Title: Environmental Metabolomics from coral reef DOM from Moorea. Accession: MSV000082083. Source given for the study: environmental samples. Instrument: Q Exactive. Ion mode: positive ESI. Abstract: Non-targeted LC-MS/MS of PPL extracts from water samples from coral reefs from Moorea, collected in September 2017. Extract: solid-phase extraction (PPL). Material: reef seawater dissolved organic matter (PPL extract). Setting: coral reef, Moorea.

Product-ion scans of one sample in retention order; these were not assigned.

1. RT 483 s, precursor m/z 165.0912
91.0543 129
105.0700 63
107.0857 43
109.1013 40
117.0700 34
119.0857 351
133.1014 42
137.0963 39
147.0806 999
165.0912 348

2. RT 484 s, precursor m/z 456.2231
93.0702 409
107.0854 400
119.0858 403
229.1223 396
269.1173 552
273.1488 401
283.1326 479
287.1274 518
297.1128 388
301.1433 571
315.1223 452
329.1382 672
343.1537 548
347.1492 725
357.1332 465
361.1648 792
375.1438 591
379.1772 495
389.1564 762
407.1708 999
421.1832 626
439.1984 422

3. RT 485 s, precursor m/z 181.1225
81.0701 49
83.0493 88
85.0649 41
93.0700 129
95.0856 123
97.0649 43
105.0700 41
107.0856 239
109.0649 45
111.0441 999
111.0803 47
121.0649 50
121.1013 51
125.0598 309
127.0754 34
135.0806 206
135.1169 218
139.0754 34
145.1013 209
153.1275 44
163.1119 188
181.1221 291

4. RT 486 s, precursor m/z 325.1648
81.0701 119
97.0649 134
99.0806 178
109.0649 194
115.0755 114
127.0755 178
137.0599 811
139.0756 151
167.0706 389
173.0964 135
177.0913 263
187.1119 215
191.1068 110
205.1227 540
215.1070 274
229.1227 198
233.1176 999
247.1332 182
251.1279 420
257.1174 275
275.1281 282
293.1387 210

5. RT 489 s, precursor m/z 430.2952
93.0699 491
96.0810 695
109.0650 544
112.0758 516
163.0390 909
207.0655 620
215.1073 494
243.1020 508
261.1122 514
271.0962 508
275.1279 571
289.1072 484
303.1222 757
321.1336 829
335.1488 743
349.1286 737
353.1595 525
363.1433 696
363.1813 759
381.1534 953
395.1647 532
430.2966 999

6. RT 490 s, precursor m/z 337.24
107.0856 79
119.0856 82
145.1013 84
151.0756 127
157.1014 104
159.1171 77
171.1172 94
173.0966 85
185.0965 80
189.0910 76
189.1274 81
199.1118 91
203.1068 89
217.1224 119
227.1079 89
231.1381 82
245.1179 141
259.1330 147
277.1433 91
305.1407 143
319.1544 83
337.2373 999

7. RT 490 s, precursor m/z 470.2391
99.0441 708
199.1119 385
203.1066 392
255.1023 445
283.1331 541
297.1487 501
301.1071 462
311.1281 514
315.1589 554
325.1433 386
329.1381 415
343.1547 856
357.1702 513
361.1656 543
371.1490 650
375.1824 680
389.1606 490
393.1511 435
403.1759 871
421.1912 999
435.2028 551
447.3474 408

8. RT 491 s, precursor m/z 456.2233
81.0700 358
107.0854 380
241.1224 411
259.1324 382
269.1172 557
283.1328 407
287.1281 454
297.1119 460
301.1437 477
311.1283 389
315.1230 404
329.1384 661
343.1540 440
347.1490 577
357.1333 444
361.1646 661
375.1429 421
379.1760 463
389.1570 817
407.1714 999
421.1807 461
447.3468 476

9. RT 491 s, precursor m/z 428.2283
231.1021 474
241.1241 412
245.1171 415
255.1387 460
259.0964 530
259.1331 536
273.1485 666
287.1280 447
287.1644 408
301.1066 414
301.1435 971
315.1594 708
319.1176 571
319.1542 629
329.1384 539
333.1696 851
347.1486 486
351.1430 478
361.1652 980
379.1375 605
379.1761 999
393.1929 679

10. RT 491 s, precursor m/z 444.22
99.0442 520
109.0651 376
119.0856 377
215.1077 543
233.1163 367
247.1338 393
257.1179 562
271.1331 401
275.1281 414
285.1120 503
289.1434 541
299.1276 430
303.1229 578
307.1538 375
317.1387 756
335.1493 525
345.1339 550
349.1646 607
363.1446 550
377.1596 723
395.1725 999
409.1855 409

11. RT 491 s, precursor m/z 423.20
95.0856 607
109.0649 632
111.0442 577
119.0856 600
121.1015 471
133.1014 472
135.0807 445
157.1009 471
201.1123 801
202.1157 999
211.1126 490
225.1276 494
246.1409 487
267.1380 556
285.1483 637
299.1276 458
313.1438 613
331.1537 502
345.1696 606
363.1810 465
373.1643 528
391.1776 554

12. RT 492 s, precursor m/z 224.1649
138.0915 36
150.0914 31
152.1071 44
163.0994 38
164.1072 250
178.1229 51
206.1543 772
224.1649 999

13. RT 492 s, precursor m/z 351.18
95.0855 369
107.0856 438
119.0856 402
157.1014 543
159.1170 397
171.1171 394
185.1324 398
213.1274 453
231.1017 379
231.1379 429
245.1537 399
255.1387 375
259.1330 521
273.1487 659
283.1691 526
291.1590 390
301.1435 471
301.1796 522
319.1537 438
333.1694 559
333.2067 475
351.1798 999

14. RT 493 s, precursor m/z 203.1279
83.0858 999
93.0701 58
95.0856 38
97.0649 34
111.0443 100
111.0806 773
115.0755 74
121.0650 49
125.0963 45
129.0547 47
129.0911 52
139.0755 385
143.0705 65
143.1069 157
157.0862 385
161.0813 55
171.1017 47
189.1124 665

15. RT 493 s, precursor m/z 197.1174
81.0701 57
99.0441 36
109.0649 40
125.0598 732
127.0390 302
133.1012 50
137.0598 999
143.0856 55
161.0962 128
179.1068 227
197.1173 212

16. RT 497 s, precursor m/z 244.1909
81.0701 67
83.0857 84
93.0700 67
95.0856 37
97.0649 39
107.0856 60
111.0805 38
121.1012 41
149.1327 279
159.1170 57
166.1591 212
167.1432 141
177.1275 43
184.1697 51
194.1541 54
212.1647 999

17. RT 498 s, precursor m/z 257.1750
79.0545 57
81.0701 809
83.0857 66
85.0650 285
91.0543 96
93.0700 41
95.0856 869
97.0649 51
99.0806 55
105.0700 108
107.0856 44
119.0856 130
121.1013 89
123.0806 36
123.1169 96
137.0963 34
137.1326 68
147.1170 336
165.1277 219
183.1381 96
201.1488 42
257.1750 999

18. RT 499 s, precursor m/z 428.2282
99.0443 439
101.0599 892
227.1082 467
241.1234 439
259.1328 450
273.1484 539
283.1329 522
287.1275 429
287.1644 405
301.1432 857
315.1590 612
319.1172 458
319.1539 540
329.1385 486
333.1695 797
343.1540 500
347.1493 570
351.1440 404
361.1650 948
379.1318 481
379.1783 999
393.1927 636

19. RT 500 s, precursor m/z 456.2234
93.0701 327
133.1013 330
241.1234 374
255.1386 303
269.1173 325
283.1330 354
287.1279 546
297.1123 355
301.1435 378
329.1382 613
329.1758 325
343.1545 409
347.1496 651
357.1339 308
361.1646 565
375.1436 415
379.1774 350
389.1555 501
389.2042 382
407.1710 999
421.1807 469
447.3462 375

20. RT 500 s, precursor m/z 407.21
81.0702 728
95.0856 783
107.0857 738
119.0855 587
123.0805 589
133.1013 575
157.1020 580
227.1078 705
241.1226 574
255.1023 652
269.1154 726
297.1104 588
297.1462 621
311.1614 601
315.1201 679
315.1570 679
329.1354 596
329.1725 999
347.1474 622
375.1388 673
375.1837 663
389.1962 621

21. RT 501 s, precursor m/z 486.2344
93.0701 404
99.0442 577
107.0854 402
109.0646 488
145.1013 380
257.1172 424
271.1329 386
299.1275 575
313.1433 464
317.1388 416
327.1227 620
331.1548 487
345.1336 421
359.1492 693
373.1671 391
377.1618 450
387.1413 539
391.1775 656
405.1548 483
419.1656 785
437.1810 999
447.3473 421

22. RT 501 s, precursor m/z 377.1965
81.0700 350
93.0701 316
107.0856 292
109.0649 297
145.1014 291
159.1171 288
161.0964 299
171.1172 290
173.0960 312
197.0958 311
211.1121 286
257.1175 370
257.1541 293
271.1693 301
285.1484 305
299.1278 313
299.1643 429
317.1753 366
327.1591 363
345.1702 409
359.1866 423
377.1964 999

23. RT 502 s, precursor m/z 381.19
93.0701 726
95.0857 571
101.0598 898
105.0700 634
107.0858 600
119.0857 672
121.1015 592
126.0222 999
133.1013 714
145.1014 610
147.0805 610
171.1170 576
173.0964 749
215.1073 605
229.1226 849
243.1382 787
271.1331 771
285.1486 679
289.1437 749
303.1591 698
331.1538 726
349.1646 748

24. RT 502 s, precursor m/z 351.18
107.0855 469
133.1012 498
145.1012 549
157.1012 540
159.1174 551
171.1170 467
185.0967 451
203.1069 463
213.0917 485
213.1277 528
231.1027 559
231.1378 582
241.1233 461
255.1380 538
259.0961 470
259.1323 596
273.1485 727
291.1589 474
301.1431 489
319.1544 632
333.1697 547
351.1783 999

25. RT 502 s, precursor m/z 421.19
81.0700 726
93.0699 999
95.0857 921
107.0858 998
109.0649 862
117.0549 754
119.0854 741
131.0859 782
133.1014 784
145.1016 886
149.0964 732
157.1020 989
169.1010 780
215.1075 769
223.1130 742
241.1227 777
255.1391 874
283.1339 842
311.1287 782
315.1599 824
329.1392 903
389.1571 855

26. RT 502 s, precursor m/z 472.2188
93.0701 388
99.0440 420
243.1013 410
257.1172 443
275.1284 385
285.1123 532
303.1229 537
313.1078 394
313.1438 400
317.1386 446
331.1180 487
331.1544 408
345.1334 579
345.1712 500
363.1447 779
377.1549 513
391.1343 602
395.1710 475
405.1467 660
405.1921 400
423.1611 999
447.3483 402

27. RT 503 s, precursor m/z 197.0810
81.0701 61
91.0544 44
95.0857 44
105.0700 81
107.0856 41
109.0650 76
109.1012 43
111.0442 44
119.0857 40
123.0806 161
125.0599 148
127.0391 53
133.1013 43
136.0520 82
137.0599 353
137.0961 69
151.0755 364
154.0627 396
169.0862 289
179.1068 119
182.0576 230
197.0810 999

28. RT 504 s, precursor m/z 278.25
163.1119 44
190.0862 39
218.0819 42
218.1175 61
233.1903 999
246.1121 68
278.2486 566

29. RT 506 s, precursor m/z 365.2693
81.0701 41
93.0700 46
95.0857 38
107.0857 70
119.0855 39
123.0805 51
133.1012 40
135.0806 35
145.1015 40
149.0962 37
157.1019 43
171.1165 38
199.1120 36
227.1075 40
245.1167 39
269.1536 38
287.1277 36
287.1642 57
333.1697 37
347.1857 43
347.2586 233
365.2691 999

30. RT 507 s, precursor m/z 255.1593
81.0701 101
93.0700 94
95.0856 150
107.0856 167
109.1014 208
121.1013 108
135.0805 164
135.1170 152
137.0962 91
139.0756 143
145.1012 105
149.0965 95
149.1328 143
151.1485 109
153.0911 108
163.0752 92
163.1119 104
191.1071 133
195.1020 106
195.1382 999
223.1329 118
255.1607 99

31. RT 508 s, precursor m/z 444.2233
81.0701 722
99.0443 486
107.0854 403
109.0649 411
215.1077 457
219.1877 997
220.1911 999
257.1175 540
261.1124 388
275.1280 485
285.1120 477
289.1441 409
303.1221 429
317.1388 732
331.1538 404
335.1493 584
345.1332 502
349.1647 525
363.1446 638
367.1758 446
377.1594 538
395.1733 949

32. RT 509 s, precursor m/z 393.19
81.0702 421
93.0701 367
95.0857 368
107.0858 399
119.0860 390
133.1012 375
145.1013 398
171.1168 472
173.0961 372
185.0965 403
238.2171 393
241.1232 474
255.1369 519
269.1523 359
283.1331 421
297.1487 384
301.1439 498
315.1592 691
333.1700 365
343.1543 433
361.1654 445
393.1903 999

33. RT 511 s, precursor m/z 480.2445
87.0443 439
101.0599 197
119.0704 192
155.0705 999
173.0811 279
187.0968 69
191.0916 45
205.1073 187
241.1071 93
259.1177 249
291.1439 178
377.1808 35
447.3473 32

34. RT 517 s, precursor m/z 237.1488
81.0700 104
83.0493 186
107.0856 95
111.0441 999
119.0856 180
121.1013 240
131.0856 109
133.1012 116
135.0805 97
137.0599 122
145.1013 95
149.0964 94
159.0805 164
159.1170 250
163.0752 98
163.1119 120
177.0909 151
177.1276 161
205.0858 101
205.1226 145
219.1382 162
237.1487 213

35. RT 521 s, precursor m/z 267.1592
79.0544 369
81.0701 412
91.0543 832
93.0700 453
95.0855 295
105.0700 616
107.0856 417
117.0699 737
119.0857 455
123.0441 999
129.0700 304
131.0856 812
133.1012 326
147.0806 399
147.1169 281
161.1327 559
189.1276 609
207.1378 361
217.1227 329
235.1331 705
253.1436 873
267.1583 461

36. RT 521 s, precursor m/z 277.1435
93.0699 157
95.0493 180
105.0700 126
107.0856 130
121.0649 556
131.0857 147
135.0805 162
143.0859 110
145.1013 104
157.1012 174
163.0756 999
171.1172 165
175.1120 159
189.1273 101
199.1120 234
203.1069 125
217.0888 126
217.1226 742
231.1383 123
245.1153 125
259.1328 245
277.1428 899

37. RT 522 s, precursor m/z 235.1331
93.0700 481
95.0856 412
105.0700 480
107.0856 435
119.0857 716
121.1013 326
123.0443 452
133.1013 650
147.0807 396
147.1172 568
157.1014 501
161.0964 727
161.1327 470
175.0755 421
175.1119 999
175.1483 380
189.1277 371
189.1643 295
203.1064 462
217.1230 315
217.1588 525
235.1335 936

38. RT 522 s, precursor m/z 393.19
81.0701 343
93.0700 331
95.0856 342
107.0857 434
109.0651 326
109.1013 334
133.1014 391
145.1013 363
157.1017 401
159.1171 366
171.1171 364
213.1284 305
227.1082 417
241.1226 428
255.1382 459
283.1331 463
301.1430 456
315.1591 441
333.1697 360
343.1545 320
361.1647 375
393.1904 999

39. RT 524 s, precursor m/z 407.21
81.0702 380
93.0699 355
95.0856 398
101.0600 452
105.0700 360
107.0858 456
109.0651 433
119.0856 466
145.1017 332
171.1170 371
212.1182 942
213.1219 999
255.1008 339
255.1393 322
269.1542 434
297.1495 355
311.1655 333
315.1602 344
329.1767 467
357.1720 403
375.1809 393
407.2077 815

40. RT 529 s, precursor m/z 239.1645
81.0702 445
85.0650 567
93.0701 699
95.0856 878
105.0701 708
107.0856 494
111.0806 579
119.0857 799
121.1014 409
123.0806 355
133.1013 771
147.0805 560
147.1171 493
161.0963 536
161.1327 638
165.0912 410
179.1068 999
185.1324 353
203.1436 373
207.1020 573
207.1379 568
221.1544 533

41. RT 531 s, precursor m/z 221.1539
81.0701 85
91.0544 91
93.0700 216
95.0493 999
95.0856 111
105.0701 134
107.0492 100
107.0857 127
119.0857 180
121.1012 100
133.1013 127
143.0857 130
145.1012 105
147.0806 109
147.1170 109
161.0961 146
161.1327 169
163.1120 95
175.1482 86
185.1326 160
203.1434 220
221.1538 375

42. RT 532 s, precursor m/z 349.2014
105.0699 438
107.0857 506
119.0856 488
157.1014 460
173.0964 433
183.1166 464
187.1119 428
193.0862 447
203.1066 485
211.1483 448
219.1022 584
229.1227 592
243.1378 453
257.1180 451
257.1540 999
271.1690 465
275.1644 448
285.1849 500
289.1434 448
313.1796 454
331.1907 597
349.2014 931

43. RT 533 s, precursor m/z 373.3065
81.0702 70
93.0701 78
95.0858 67
97.0760 55
105.0701 66
107.0859 75
109.0650 60
115.0867 999
119.0855 86
121.1014 65
130.0865 207
133.1013 68
145.1015 62
172.0974 60
203.1072 55
270.2429 179
323.2696 93
341.2816 95
355.1949 56
355.2962 206
356.2809 108
373.3022 195

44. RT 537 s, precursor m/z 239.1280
81.0701 62
95.0856 67
105.0336 73
105.0701 95
107.0856 262
109.1013 94
111.0442 769
119.0857 104
133.1013 248
135.0805 439
137.0599 224
137.0960 73
143.0856 174
151.1120 82
161.0963 628
161.1322 63
163.0755 681
165.0915 65
179.1068 999
189.0913 128
207.1019 543
207.1366 89

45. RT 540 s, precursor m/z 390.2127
83.0493 83
85.0286 32
101.0598 168
111.0442 519
129.0547 202
147.0654 41
169.0862 185
171.1019 32
187.0967 999
227.1279 127
245.1382 78
249.1116 30
373.1863 977

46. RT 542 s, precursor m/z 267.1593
81.0701 52
91.0543 54
93.0700 73
95.0856 52
105.0700 60
107.0856 66
119.0856 90
121.1012 107
133.1012 76
135.0806 49
137.0598 60
147.1169 88
161.1327 136
175.1117 69
189.1276 243
207.1050 50
207.1381 642
217.1226 106
235.1331 999
249.1483 63
253.1438 56
267.1592 253

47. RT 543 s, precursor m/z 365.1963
81.0701 278
93.0702 216
95.0857 229
105.0700 225
107.0856 265
119.0856 235
121.1014 202
131.0858 215
133.1014 245
145.1013 260
157.1014 243
185.1327 220
199.1116 276
213.1275 215
227.1430 203
245.1169 213
255.1381 252
273.1481 223
287.1643 283
315.1584 257
333.1697 328
365.1947 999

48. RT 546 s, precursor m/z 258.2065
81.0701 92
83.0857 72
93.0699 34
95.0856 78
97.1012 58
107.0856 79
121.1013 66
163.1483 211
173.1326 79
180.1748 233
181.1588 104
198.1854 42
208.1697 60
226.1805 999

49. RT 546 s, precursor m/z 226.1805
79.0545 66
81.0701 268
83.0857 227
93.0700 109
95.0856 227
97.0649 69
97.1013 157
100.0757 59
107.0857 197
111.0806 70
114.0916 56
121.1013 169
124.1122 87
131.0856 52
138.1278 62
163.1483 353
173.1327 101
180.1749 831
181.1586 114
198.1856 90
208.1697 79
226.1804 999

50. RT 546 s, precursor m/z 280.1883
95.0857 528
109.1013 322
121.1012 330
133.1013 294
146.1047 285
157.1011 434
185.0964 500
188.1168 291
203.1064 999
220.1401 642
231.1014 732
248.1336 515
263.1270 394

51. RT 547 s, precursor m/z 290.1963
83.0493 30
109.1013 88
111.0442 227
111.0806 51
115.0391 33
121.1013 43
135.1169 79
145.1013 58
147.1169 38
153.1276 186
163.1119 319
173.0963 69
181.1225 417
191.1068 524
209.1174 252
227.1281 999
241.1436 430

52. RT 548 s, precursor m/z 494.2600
83.0494 906
87.0442 449
95.0858 66
101.0599 542
105.0547 56
115.0755 226
119.0705 185
155.0705 999
169.0862 420
173.0812 294
187.0968 187
191.0914 54
201.1124 48
205.1072 167
219.1226 78
241.1048 46
255.1216 82
259.1179 121
273.1331 135
291.1447 88
305.1600 93
447.3464 79

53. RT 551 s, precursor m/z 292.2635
95.0856 32
135.0807 49
149.0963 70
163.1120 739
177.1277 60
191.1432 134
247.2059 999
292.2644 599

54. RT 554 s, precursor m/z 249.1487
79.0545 91
81.0701 143
95.0856 58
107.0856 165
109.0650 88
111.0442 92
119.0857 82
133.1012 80
137.0599 999
147.1170 67
161.0962 60
171.1171 63
175.1120 57
175.1482 58
185.1327 81
189.1275 78
203.1436 70
203.1796 70
213.1278 61
217.1227 71
231.1388 55
249.1494 108

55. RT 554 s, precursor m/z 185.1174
79.0545 232
81.0701 161
83.0493 44
83.0857 415
91.0543 32
93.0700 112
97.1012 999
107.0856 345
111.0805 40
125.0962 510
135.0805 89

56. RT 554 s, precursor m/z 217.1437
79.0544 74
81.0701 55
83.0857 178
93.0699 74
97.1012 706
107.0855 299
111.0804 31
125.0961 999
135.0804 233
153.0910 187
157.1224 82
171.1016 36
203.1278 478

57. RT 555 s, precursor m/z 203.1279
79.0544 83
81.0701 60
83.0857 204
93.0699 72
97.1012 772
107.0856 300
125.0961 999
135.0804 201
153.0911 152
157.1225 65
171.1017 35
189.1121 31
203.1276 279

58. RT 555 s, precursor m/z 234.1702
83.0857 49
97.1013 254
107.0856 124
125.0962 504
135.0805 150
153.0912 153
157.1225 69
185.1173 55
203.1279 999
217.1438 67

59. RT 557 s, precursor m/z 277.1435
81.0702 139
105.0699 231
107.0856 195
119.0856 139
121.1013 146
131.0857 220
137.0600 155
149.0235 999
157.1015 209
161.0964 150
171.1170 195
175.0758 191
175.1119 158
185.0960 149
199.1122 162
203.0701 147
203.1065 223
217.0862 146
217.1226 312
245.1173 341
259.1698 159
277.1430 197

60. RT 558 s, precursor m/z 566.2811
87.0442 241
101.0599 124
119.0704 96
155.0704 999
173.0813 175
187.0967 41
191.0916 36
205.1071 89
230.2482 82
241.1064 100
259.1175 179
291.1442 138
345.1560 61
377.1806 60
447.3472 34

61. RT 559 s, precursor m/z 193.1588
79.0544 99
81.0701 307
91.0543 164
93.0700 232
95.0856 428
97.0649 81
105.0700 213
107.0856 203
109.1013 256
111.0805 76
119.0492 66
119.0857 394
120.0526 104
121.1012 143
123.0806 65
133.1013 427
135.1169 136
137.0961 71
147.1170 220
149.1327 210
175.1483 968
193.1586 999

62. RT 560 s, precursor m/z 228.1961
81.0701 409
83.0857 376
93.0700 118
95.0856 999
97.0648 86
97.1012 289
105.0699 68
107.0856 75
109.1013 651
111.0805 104
119.0856 201
123.1169 84
133.1012 222
135.1169 68
137.0962 90
147.1169 132
149.1326 82
151.1483 121
175.1483 733
193.1588 294
211.1694 92
228.1959 131

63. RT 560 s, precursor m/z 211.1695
81.0702 536
83.0858 289
91.0543 175
93.0701 218
95.0857 999
97.0649 157
97.1013 250
105.0701 284
107.0857 302
109.1014 593
111.0805 118
119.0857 379
123.1170 184
133.1013 393
135.1170 149
137.0599 142
137.0963 157
147.1170 186
151.1484 199
175.1484 704
193.1590 319
211.1697 292
